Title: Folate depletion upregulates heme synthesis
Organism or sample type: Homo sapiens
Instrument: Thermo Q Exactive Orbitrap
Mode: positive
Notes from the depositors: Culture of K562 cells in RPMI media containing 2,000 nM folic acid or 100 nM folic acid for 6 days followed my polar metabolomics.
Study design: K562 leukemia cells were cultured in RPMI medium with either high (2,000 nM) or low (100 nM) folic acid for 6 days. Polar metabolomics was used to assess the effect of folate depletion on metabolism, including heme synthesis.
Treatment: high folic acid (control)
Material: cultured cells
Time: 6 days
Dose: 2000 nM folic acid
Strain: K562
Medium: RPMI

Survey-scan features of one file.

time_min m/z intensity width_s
6.03 131.082 1.5e5 85
6.03 335.145 1.3e5 30
6.03 323.145 1.2e5 13
6.03 286.104 1.1e5 15
6.03 201.124 1.0e5 15
6.07 174.081 1.7e5 54
6.07 321.129 1.6e5 15
6.10 231.062 2.0e5 20
6.10 279.159 9.9e4 20
6.14 126.019 1.0e6 37
6.14 246.098 4.0e5 24
6.14 377.146 1.4e5 11
6.14 151.057 1.4e5 11
6.14 150.052 1.2e5 11
6.17 104.053 1.6e6 17
6.17 213.087 1.4e6 24
6.17 275.124 1.2e6 26
6.17 152.054 9.4e5 20
6.17 199.108 9.1e5 20
6.17 216.134 7.8e5 20
6.17 227.079 6.8e5 20
6.17 146.060 5.1e5 20
6.17 322.107 4.9e5 11
6.17 159.092 3.0e5 22
6.17 269.054 2.8e5 22
6.17 195.077 2.6e5 24
6.17 144.081 2.3e5 22
6.17 339.117 2.2e5 22
6.17 135.028 2.0e5 17
6.17 118.065 2.0e5 20
6.17 281.063 1.9e5 44
6.17 176.092 1.9e5 59
6.17 292.114 1.8e5 17
6.17 183.040 1.7e5 63
6.17 132.081 1.7e5 20
6.17 425.129 1.6e5 11
6.17 311.085 1.4e5 17
6.17 113.035 1.4e5 15
6.17 155.107 1.2e5 61
6.17 170.060 1.2e5 13
